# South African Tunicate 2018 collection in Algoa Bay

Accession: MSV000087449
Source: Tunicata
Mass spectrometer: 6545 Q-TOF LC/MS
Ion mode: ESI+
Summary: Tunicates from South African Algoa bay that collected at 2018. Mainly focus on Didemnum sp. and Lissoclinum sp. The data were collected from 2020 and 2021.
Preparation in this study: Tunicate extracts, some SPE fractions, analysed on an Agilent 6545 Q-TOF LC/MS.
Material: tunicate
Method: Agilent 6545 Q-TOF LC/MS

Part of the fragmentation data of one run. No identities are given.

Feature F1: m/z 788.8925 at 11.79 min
(67.0527) 239
(85.1017) 84
(109.0991) 246
(143.1158) 161
(196.0754) 194
(205.7749) 57
(211.0620) 150
(285.2200) 132
(419.3503) 70
(459.3063) 149
(510.1258) 67
(587.4913) 116
(617.3928) 85
(661.5396) 96
(730.4404) 198
(741.5829) 26
(788.8904) 999

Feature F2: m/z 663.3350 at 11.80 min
(311.2879) 298
(370.3314) 33
(415.3252) 102
(424.1135) 16
(527.3932) 193
(547.4777) 50
(551.3297) 302
(552.3270) 108
(607.3853) 31
(608.4058) 85
(663.3336) 999

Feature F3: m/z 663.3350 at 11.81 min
(57.0695) 301
(60.9884) 145
(127.1112) 59
(147.0751) 200
(175.1447) 94
(181.0486) 84
(196.1000) 56
(311.2951) 148
(371.1782) 204
(383.2710) 39
(419.2364) 77
(439.2122) 32
(440.2044) 172
(495.2666) 609
(496.2692) 269
(523.4694) 126
(543.3904) 164
(551.3220) 75
(552.3330) 149
(553.3313) 57
(645.4570) 38
(663.3347) 999

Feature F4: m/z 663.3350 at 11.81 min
(57.0714) 421
(69.0682) 626
(95.0842) 322
(123.0767) 506
(142.9411) 127
(195.0602) 549
(264.2666) 192
(310.6922) 52
(327.0735) 999
(327.1370) 324
(328.0813) 299
(383.1393) 380
(384.1391) 351
(433.1077) 209
(495.2724) 752
(499.3530) 287
(543.3849) 542
(544.3195) 112
(544.3912) 311
(546.3936) 202
(560.3855) 61
(663.3306) 380

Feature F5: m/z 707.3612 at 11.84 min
(159.1133) 115
(411.3424) 83
(452.4061) 122
(495.2686) 225
(583.4694) 70
(636.9244) 109
(691.4174) 46
(707.3601) 999

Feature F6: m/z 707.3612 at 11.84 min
(95.0871) 41
(137.0577) 65
(171.0802) 148
(175.0949) 275
(239.1615) 94
(266.2757) 26
(309.1261) 189
(353.2139) 103
(436.2183) 80
(445.3812) 33
(474.3732) 82
(587.4203) 88
(588.3387) 44
(588.4089) 89
(661.3176) 64
(679.3365) 71
(704.2875) 64
(707.3625) 999

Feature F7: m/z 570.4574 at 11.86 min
(89.0589) 919
(89.0854) 43
(135.1197) 170
(161.1162) 501
(299.1464) 999
(355.2795) 487
(371.2270) 599
(372.2253) 359
(373.2339) 458
(415.2470) 339
(555.4832) 295

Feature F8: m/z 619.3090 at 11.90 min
(167.1092) 175
(184.0684) 203
(227.8208) 58
(229.2021) 164
(604.6419) 41
(605.0436) 36
(619.3055) 999

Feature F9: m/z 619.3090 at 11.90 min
(57.0689) 235
(85.0648) 472
(143.1161) 57
(228.1783) 217
(230.1973) 134
(314.2621) 299
(499.3619) 280
(539.3590) 235
(575.4050) 85
(619.3094) 999

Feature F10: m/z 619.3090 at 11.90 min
(55.0530) 248
(97.1003) 47
(105.0695) 524
(142.9380) 737
(144.9305) 484
(189.1489) 593
(193.0473) 999
(198.1358) 284
(228.2038) 201
(283.1108) 282
(314.2649) 245
(339.2507) 194
(499.3600) 588
(500.3700) 103
(521.3109) 214

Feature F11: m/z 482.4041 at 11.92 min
(89.0604) 999
(95.0838) 123
(133.0842) 431
(133.1078) 19
(177.1101) 354
(283.1767) 216
(284.1840) 64
(441.7950) 122
(442.8037) 75
(443.8013) 45

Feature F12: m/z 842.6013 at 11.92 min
(83.0859) 458
(139.0751) 463
(197.0804) 390
(203.1762) 135
(474.3887) 190
(658.5724) 31
(692.4026) 47
(707.3625) 89
(708.3601) 50
(709.3600) 151
(783.5521) 116
(784.5191) 402
(785.5338) 125
(827.6476) 119
(842.6035) 999

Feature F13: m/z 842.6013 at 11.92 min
(86.0945) 999
(86.1038) 545
(99.1152) 593
(114.0664) 440
(146.9802) 453
(184.0724) 208
(249.1413) 578
(281.9350) 180
(309.2792) 367
(311.2928) 400
(336.1794) 335
(481.4226) 149
(567.3611) 289
(621.3584) 88
(659.5339) 197
(660.5384) 217
(673.5090) 241
(707.3156) 155
(708.3693) 303
(709.3497) 322
(783.5148) 418
(784.5217) 562

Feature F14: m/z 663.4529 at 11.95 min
(57.0696) 285
(58.0728) 31
(59.0499) 12
(307.1072) 12
(311.2964) 11
(327.0770) 65
(328.0804) 13
(363.1703) 14
(383.1407) 170
(384.1436) 48
(385.1445) 12
(439.2032) 625
(440.2058) 218
(441.2049) 31
(495.2655) 999
(496.2685) 462
(497.2730) 109
(498.2752) 17
(551.3259) 127
(552.3322) 65
(554.3274) 12

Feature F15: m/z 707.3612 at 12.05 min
(243.1167) 208
(371.3310) 125
(437.2856) 235
(437.9163) 92
(551.5099) 85
(661.3245) 92
(664.4443) 28
(665.4890) 43
(707.3558) 999

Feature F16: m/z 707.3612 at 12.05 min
(55.0559) 79
(109.0991) 146
(135.0765) 136
(309.2973) 50
(495.2648) 28
(523.4738) 155
(525.2824) 128
(551.3386) 48
(623.3959) 36
(661.3184) 93
(661.3607) 12
(691.5543) 66
(707.3629) 999

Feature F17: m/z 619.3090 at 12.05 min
(85.1003) 121
(392.2767) 43
(437.2351) 72
(514.4194) 68
(577.5157) 51
(599.5590) 45
(619.3087) 999

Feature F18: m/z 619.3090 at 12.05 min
(61.0762) 190
(86.1060) 90
(93.0715) 80
(314.2647) 142
(422.4301) 47
(499.3687) 197
(500.3626) 92
(539.3472) 139
(604.5308) 23
(619.3145) 999

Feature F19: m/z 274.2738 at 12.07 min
(70.0661) 934
(91.0527) 488
(161.0995) 54
(256.2838) 57
(274.2714) 999

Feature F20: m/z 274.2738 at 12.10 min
(55.0549) 215
(104.0696) 54
(139.0746) 196
(187.1494) 126
(274.2719) 999

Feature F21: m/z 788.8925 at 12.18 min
(184.0723) 560
(186.0670) 317
(259.1677) 119
(322.1559) 355
(356.0717) 133
(493.3832) 176
(508.3647) 492
(521.4577) 160
(521.8396) 90
(538.4200) 153
(685.6005) 33
(754.5416) 195
(788.8929) 999

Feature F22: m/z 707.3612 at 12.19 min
(363.2691) 121
(383.1804) 257
(549.3738) 216
(663.3104) 698
(707.3622) 999

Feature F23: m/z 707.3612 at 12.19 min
(85.0299) 44
(150.1013) 83
(229.1977) 105
(230.2447) 52
(283.2665) 65
(339.2515) 137
(495.2606) 67
(559.3636) 63
(661.3420) 68
(693.4508) 80
(707.3605) 999

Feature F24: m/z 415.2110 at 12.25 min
(84.0810) 263
(91.0534) 302
(119.0857) 999

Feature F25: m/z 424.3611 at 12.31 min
(89.0581) 999
(90.0630) 215
(91.0752) 740
(95.0837) 331
(133.0623) 206
(239.1492) 717
(366.2861) 348

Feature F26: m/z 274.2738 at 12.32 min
(176.1448) 100
(212.2361) 241
(256.2661) 94
(274.2718) 999

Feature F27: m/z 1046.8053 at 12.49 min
(201.1656) 239
(205.1280) 145
(307.2657) 205
(309.2789) 129
(353.2917) 196
(383.2384) 141
(454.3955) 112
(823.5220) 130
(843.6070) 119
(854.5740) 79
(870.6069) 32
(905.6919) 181
(913.5103) 155
(1030.9984) 100
(1046.8101) 999

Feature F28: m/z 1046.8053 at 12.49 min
(83.0869) 116
(86.0951) 313
(123.1192) 88
(127.1114) 166
(225.1278) 92
(239.2366) 119
(243.2091) 95
(289.2591) 146
(291.2824) 149
(307.2624) 954
(308.2618) 355
(309.2765) 999
(310.2775) 632
(396.3154) 222
(653.4126) 103
(659.5231) 212
(806.5649) 125
(818.5617) 126
(836.5532) 163
(843.6016) 190
(941.6297) 154
(1046.8149) 209

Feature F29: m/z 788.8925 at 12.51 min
(55.0570) 43
(61.0844) 161
(184.0732) 209
(225.1115) 46
(245.1091) 174
(293.0992) 89
(368.2990) 203
(417.2393) 21
(437.2638) 69
(489.3545) 22
(505.3657) 64
(513.3488) 32
(593.5573) 50
(759.5951) 7
(788.8956) 999

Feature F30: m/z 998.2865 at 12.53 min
(73.0464) 333
(73.0644) 131
(221.0844) 193
(281.0515) 291
(297.0814) 174
(343.0126) 194
(355.0691) 277
(356.0703) 219
(357.0656) 97
(371.0996) 999
(372.1042) 168
(373.0964) 199
(429.0900) 595
(430.0893) 263
(432.0930) 118
(445.1199) 302
(446.1156) 145
(503.1043) 435
(573.3808) 89
(690.5412) 107
(952.6575) 121
(998.2906) 107
